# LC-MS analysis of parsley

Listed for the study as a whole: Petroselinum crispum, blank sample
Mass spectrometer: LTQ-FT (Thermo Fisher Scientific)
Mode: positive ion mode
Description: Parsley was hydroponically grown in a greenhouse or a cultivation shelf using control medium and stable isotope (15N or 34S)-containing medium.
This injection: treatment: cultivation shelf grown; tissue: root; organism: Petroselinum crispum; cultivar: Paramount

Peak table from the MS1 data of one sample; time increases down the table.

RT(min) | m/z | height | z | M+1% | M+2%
101.46 | 447.2531 | 3.2e4 | 1 | 35 | -
101.46 | 394.9189 | 3.0e4 | - | - | -
101.49 | 401.2588 | 7.2e4 | - | - | -
101.49 | 1286.1714 | 6.5e4 | 1 | 96 | -
101.49 | 713.5445 | 6.4e4 | 1 | 42 | -
101.49 | 502.5999 | 3.4e4 | - | - | -
101.52 | 552.8829 | 6.2e4 | - | - | -
101.52 | 789.8250 | 3.3e4 | - | - | -
101.55 | 614.3141 | 7.7e4 | - | - | -
101.55 | 691.0975 | 6.4e4 | - | - | -
101.55 | 786.4800 | 3.2e4 | - | - | -
101.58 | 336.3261 | 8.5e4 | 1 | 22 | -
101.58 | 535.3424 | 4.2e4 | 1 | 32 | -
101.62 | 614.3329 | 6.1e4 | - | - | -
101.62 | 691.1218 | 5.0e4 | - | - | -
101.62 | 789.8496 | 3.0e4 | - | - | -
101.68 | 547.3613 | 6.0e4 | 1 | 28 | -
101.68 | 552.8687 | 5.2e4 | - | - | -
101.68 | 526.4319 | 4.9e4 | 1 | 35 | -
101.72 | 658.5051 | 6.0e4 | 1 | 48 | -
101.75 | 346.2199 | 6.9e4 | - | - | -
101.75 | 552.8569 | 5.3e4 | - | - | -
101.77 | 389.2475 | 7.0e4 | 1 | 25 | -
101.77 | 502.6270 | 4.3e4 | - | - | -
101.77 | 424.2849 | 3.9e4 | - | - | -
101.77 | 394.9264 | 3.7e4 | - | - | -
101.81 | 592.5487 | 6.9e4 | - | - | -
101.81 | 482.4053 | 4.4e4 | - | - | -
101.84 | 762.3494 | 6.2e4 | 1 | 41 | -
101.84 | 503.3347 | 6.0e4 | 1 | 33 | -
101.84 | 487.3609 | 3.9e4 | 1 | 31 | -
101.84 | 783.2788 | 3.5e4 | - | - | -
101.97 | 614.3173 | 7.0e4 | - | - | -
101.97 | 503.3523 | 4.1e4 | 1 | 47 | -
101.99 | 407.2581 | 4.5e4 | 1 | 32 | -
101.99 | 443.3344 | 3.4e4 | 1 | 38 | -
102.03 | 643.5882 | 7.9e4 | - | - | -
102.03 | 691.0740 | 5.4e4 | - | - | -
102.03 | 413.2453 | 3.7e4 | 1 | 36 | -
102.03 | 394.9037 | 3.4e4 | - | - | -
102.06 | 691.0923 | 6.3e4 | - | - | -
102.06 | 502.6177 | 4.5e4 | - | - | -
102.06 | 789.8118 | 3.5e4 | - | - | -
102.06 | 394.9166 | 3.5e4 | - | - | -
102.06 | 1382.1495 | 3.3e4 | - | - | -
102.06 | 1105.7217 | 2.9e4 | - | - | -
102.13 | 614.3260 | 6.2e4 | - | - | -
102.13 | 552.8948 | 5.1e4 | - | - | -
102.13 | 502.6319 | 3.4e4 | - | - | -
102.20 | 614.3185 | 7.6e4 | - | - | -
102.20 | 552.8877 | 6.4e4 | - | - | -
102.20 | 691.1071 | 6.3e4 | - | - | -
102.20 | 394.9212 | 3.2e4 | - | - | -
102.26 | 762.4163 | 3.4e4 | - | - | -
102.33 | 392.2667 | 3.0e4 | - | - | -
102.40 | 614.3063 | 7.7e4 | - | - | -
102.40 | 1382.1242 | 3.0e4 | - | - | -
102.49 | 389.2475 | 4.8e4 | - | - | -
102.49 | 502.6115 | 3.6e4 | - | - | -
102.52 | 607.2559 | 1.3e5 | 1 | 34 | -
102.52 | 603.4162 | 1.1e5 | - | - | -
102.52 | 691.0682 | 5.0e4 | - | - | -
102.52 | 552.8543 | 4.9e4 | - | - | -
102.56 | 502.6078 | 3.5e4 | - | - | -
102.56 | 1382.1152 | 3.1e4 | - | - | -
102.62 | 409.2739 | 6.5e4 | 1 | 33 | -
102.62 | 538.3895 | 3.5e4 | 1 | 42 | -
102.66 | 664.6069 | 6.0e4 | 1 | 35 | -
102.69 | 352.3211 | 5.3e4 | 1 | 25 | -
102.72 | 614.2981 | 6.7e4 | - | - | -
102.72 | 691.0830 | 5.2e4 | - | - | -
102.76 | 456.3112 | 4.5e4 | - | - | -
102.76 | 470.3268 | 4.0e4 | 1 | 41 | -
102.79 | 491.3159 | 1.1e5 | 1 | 31 | -
102.79 | 513.2980 | 4.6e4 | 1 | 36 | -
102.79 | 473.3054 | 3.9e4 | 1 | 33 | -
102.79 | 789.8258 | 3.1e4 | - | - | -
102.82 | 407.2581 | 4.0e4 | - | - | -
102.82 | 1288.1757 | 3.7e4 | - | - | -
102.86 | 482.3268 | 3.1e4 | - | - | -
102.86 | 473.2667 | 2.9e4 | - | - | -
102.89 | 762.4158 | 8.7e4 | 1 | 43 | -
102.96 | 614.3095 | 6.4e4 | - | - | -
102.96 | 552.8791 | 5.5e4 | - | - | -
102.96 | 644.5918 | 3.3e4 | - | - | -
103.03 | 614.3368 | 5.1e4 | - | - | -
103.03 | 552.9061 | 4.4e4 | - | - | -
103.03 | 502.6417 | 2.9e4 | - | - | -
103.13 | 789.8363 | 3.9e4 | - | - | -
103.16 | 614.3186 | 8.0e4 | - | - | -
103.16 | 552.8885 | 6.8e4 | - | - | -
103.16 | 691.1096 | 6.6e4 | - | - | -
103.16 | 502.6276 | 4.6e4 | - | - | -
103.16 | 394.9251 | 3.4e4 | - | - | -
103.19 | 552.8786 | 6.5e4 | - | - | -
103.19 | 440.3160 | 5.8e4 | - | - | -
103.19 | 391.2632 | 5.6e4 | 1 | 24 | -
103.19 | 585.4059 | 3.7e4 | - | - | -
103.19 | 394.9200 | 2.9e4 | - | - | -
103.19 | 561.3767 | 2.9e4 | - | - | -
103.21 | 445.2715 | 9.8e4 | 1 | 33 | -
103.21 | 461.2456 | 8.9e4 | 1 | 36 | -
103.21 | 493.3428 | 7.3e4 | 1 | 34 | -
103.21 | 867.5552 | 3.9e4 | 1 | 42 | -
103.24 | 425.2689 | 9.2e4 | 1 | 29 | -
103.24 | 439.2840 | 4.4e4 | 1 | 26 | -
103.24 | 496.3789 | 3.9e4 | 1 | 39 | -
103.24 | 477.2610 | 3.9e4 | - | - | -
103.24 | 674.5337 | 3.0e4 | 1 | 45 | -
103.24 | 614.2965 | 2.9e4 | - | - | -
103.27 | 679.4325 | 1.0e5 | 1 | 46 | 9
103.27 | 614.3292 | 7.6e4 | - | - | -
103.27 | 502.6332 | 4.2e4 | - | - | -
103.27 | 362.2480 | 4.2e4 | - | - | -
103.30 | 502.6399 | 3.2e4 | - | - | -
103.30 | 452.3162 | 3.1e4 | - | - | -
103.34 | 614.3440 | 7.1e4 | - | - | -
103.34 | 552.9110 | 5.7e4 | - | - | -
103.34 | 407.2581 | 4.8e4 | 1 | 30 | -
103.34 | 438.3005 | 4.3e4 | 1 | 44 | -
103.37 | 486.3218 | 9.5e4 | 1 | 32 | -
103.37 | 477.2615 | 8.5e4 | 1 | 35 | -
103.37 | 493.2353 | 7.8e4 | 1 | 25 | -
103.37 | 500.3375 | 6.6e4 | 1 | 33 | -
103.37 | 520.3637 | 4.5e4 | - | - | -
103.37 | 501.3766 | 4.1e4 | 1 | 36 | -
103.37 | 517.3504 | 3.8e4 | - | - | -
103.40 | 580.4002 | 8.5e4 | 1 | 39 | -
103.40 | 601.3295 | 4.4e4 | 1 | 48 | -
103.43 | 594.4157 | 3.7e4 | 1 | 48 | -
103.49 | 552.8974 | 6.6e4 | - | - | -
103.49 | 502.6345 | 3.3e4 | - | - | -
103.49 | 625.2663 | 3.1e4 | - | - | -
103.52 | 484.3424 | 7.1e4 | 1 | 26 | -
103.52 | 498.3581 | 5.0e4 | - | - | -
103.55 | 614.3375 | 7.9e4 | - | - | -
103.55 | 457.3502 | 6.5e4 | 1 | 28 | -
103.55 | 421.2739 | 6.3e4 | - | - | -
103.55 | 789.8558 | 4.4e4 | - | - | -
103.55 | 475.2821 | 3.8e4 | 1 | 49 | -
103.55 | 1382.1990 | 3.1e4 | - | - | -
103.55 | 394.9348 | 3.0e4 | - | - | -
103.55 | 491.2562 | 3.0e4 | - | - | -
103.61 | 614.3189 | 7.1e4 | - | - | -
103.61 | 552.8889 | 5.9e4 | - | - | -
103.61 | 205.1951 | 3.7e4 | - | - | -
103.61 | 771.3333 | 3.2e4 | - | - | -
103.65 | 502.6407 | 4.2e4 | - | - | -
103.65 | 614.3480 | 3.8e4 | - | - | -
103.65 | 614.3571 | 3.1e4 | - | - | -
103.68 | 454.2957 | 3.4e4 | 1 | 23 | -
103.71 | 493.2354 | 5.6e4 | - | - | -
103.75 | 478.2648 | 3.4e4 | - | - | -
103.75 | 789.8462 | 3.3e4 | - | - | -
103.78 | 394.9141 | 3.3e4 | - | - | -
103.78 | 501.3762 | 2.9e4 | - | - | -
103.81 | 614.3047 | 7.8e4 | - | - | -
103.81 | 552.8746 | 6.9e4 | - | - | -
103.81 | 502.6157 | 4.6e4 | - | - | -
103.81 | 789.8129 | 4.1e4 | - | - | -
103.87 | 691.0689 | 3.5e4 | - | - | -
103.92 | 552.8891 | 5.5e4 | - | - | -
103.92 | 691.1058 | 5.3e4 | - | - | -
103.92 | 394.9179 | 4.0e4 | - | - | -
103.92 | 502.6277 | 3.7e4 | - | - | -
103.92 | 789.8307 | 3.0e4 | - | - | -
103.95 | 647.4060 | 3.7e4 | - | - | -
103.98 | 459.3260 | 8.5e4 | 1 | 29 | -
104.01 | 614.3243 | 7.3e4 | - | - | -
104.01 | 691.1155 | 6.3e4 | - | - | -
104.01 | 502.6343 | 4.4e4 | - | - | -
104.01 | 891.5918 | 4.0e4 | 1 | 68 | -
104.01 | 793.5656 | 3.2e4 | - | - | -
104.01 | 552.9059 | 2.9e4 | - | - | -
104.04 | 614.3088 | 9.3e4 | - | - | -
104.04 | 691.1015 | 7.9e4 | - | - | -
104.04 | 552.8799 | 7.9e4 | - | - | -
104.07 | 463.3321 | 1.0e5 | 1 | 27 | -
104.07 | 767.5410 | 6.8e4 | 1 | 62 | -
104.07 | 807.4996 | 4.9e4 | 1 | 55 | 19
104.10 | 919.5868 | 1.2e5 | 1 | 60 | 17
104.10 | 438.3368 | 7.4e4 | 1 | 38 | -
104.13 | 527.3137 | 1.1e5 | 1 | 31 | -
104.13 | 552.8648 | 8.8e4 | - | - | -
104.13 | 914.6319 | 6.3e4 | 1 | 75 | -
104.13 | 502.6062 | 5.1e4 | - | - | -
104.13 | 789.7963 | 4.4e4 | - | - | -
104.13 | 394.9054 | 4.2e4 | - | - | -
104.13 | 487.3209 | 3.6e4 | - | - | -
104.13 | 935.5599 | 3.3e4 | 1 | 61 | -
104.15 | 949.5968 | 9.1e4 | 1 | 51 | -
104.15 | 589.4104 | 8.7e4 | 1 | 44 | -
104.15 | 846.6047 | 8.0e4 | 1 | 61 | 19
104.15 | 543.2875 | 6.0e4 | 1 | 27 | -
104.15 | 609.2716 | 4.7e4 | 1 | 48 | -
104.15 | 536.3740 | 4.2e4 | 1 | 31 | -
104.18 | 523.3536 | 3.8e4 | 1 | 42 | -
104.18 | 502.5982 | 3.6e4 | - | - | -
104.18 | 788.6102 | 3.2e4 | - | - | -
104.21 | 391.2631 | 8.2e4 | 1 | 25 | -
104.21 | 423.2820 | 7.7e4 | 1 | 29 | -
104.21 | 614.2792 | 6.4e4 | - | - | -
104.21 | 552.8550 | 5.7e4 | - | - | -
104.21 | 445.2633 | 5.2e4 | 1 | 22 | -
104.21 | 481.3427 | 4.1e4 | 1 | 43 | -
104.21 | 395.2946 | 3.0e4 | - | - | -
104.24 | 862.5996 | 1.0e5 | 1 | 45 | 15
104.24 | 552.8914 | 5.8e4 | - | - | -
104.24 | 496.3787 | 5.7e4 | - | - | -
104.24 | 877.6182 | 4.7e4 | - | - | -
104.24 | 876.6150 | 4.1e4 | - | - | -
104.24 | 524.3737 | 4.0e4 | 1 | 41 | -
104.24 | 851.5809 | 3.8e4 | 1 | 55 | -
104.24 | 363.2319 | 3.2e4 | - | - | -
104.27 | 483.7219 | 3.1e4 | - | - | -
104.27 | 615.7926 | 3.0e4 | - | - | -
104.30 | 614.2991 | 8.4e4 | - | - | -
104.30 | 552.8721 | 7.7e4 | - | - | -
104.30 | 691.0847 | 6.7e4 | - | - | -
104.30 | 502.6123 | 4.8e4 | - | - | -
104.30 | 394.9118 | 3.5e4 | - | - | -
104.30 | 921.4404 | 3.4e4 | - | - | -
104.30 | 1105.7181 | 3.1e4 | - | - | -
104.36 | 691.0649 | 6.2e4 | - | - | -
104.36 | 328.2636 | 2.9e4 | - | - | -
104.39 | 568.5488 | 1.1e5 | 1 | 41 | -
104.39 | 614.2885 | 7.3e4 | - | - | -
104.39 | 256.2635 | 4.5e4 | - | - | -
104.42 | 552.8649 | 6.3e4 | - | - | -
104.42 | 502.6058 | 4.2e4 | - | - | -
104.45 | 561.3791 | 5.8e4 | 1 | 37 | -
104.45 | 600.4187 | 4.9e4 | 1 | 37 | -
104.48 | 691.0947 | 6.0e4 | - | - | -
104.52 | 614.3157 | 7.5e4 | - | - | -
104.52 | 691.1039 | 6.2e4 | - | - | -
104.52 | 502.6224 | 4.5e4 | - | - | -
104.52 | 394.9213 | 3.4e4 | - | - | -
104.58 | 667.6079 | 3.0e4 | - | - | -
104.66 | 394.9008 | 2.9e4 | - | - | -
104.69 | 864.2684 | 7.4e4 | 1 | 71 | 49
104.69 | 552.8578 | 6.1e4 | - | - | -
104.72 | 871.1821 | 6.2e4 | 1 | 87 | 68
104.78 | 409.2740 | 4.7e4 | 1 | 31 | -
104.78 | 789.7978 | 3.3e4 | - | - | -
104.81 | 614.3251 | 4.7e4 | - | - | -
104.81 | 691.1023 | 4.1e4 | - | - | -
104.84 | 691.0792 | 5.3e4 | - | - | -
104.94 | 1073.3115 | 3.3e4 | 1 | 84 | -
104.98 | 691.0912 | 5.3e4 | - | - | -
104.98 | 552.8733 | 4.4e4 | - | - | -
104.98 | 614.3184 | 3.9e4 | - | - | -
104.98 | 552.8897 | 3.4e4 | - | - | -
105.01 | 552.8800 | 4.4e4 | - | - | -
105.01 | 1382.1408 | 3.2e4 | - | - | -
105.09 | 371.1010 | 3.6e4 | - | - | -
105.09 | 354.3184 | 3.2e4 | - | - | -
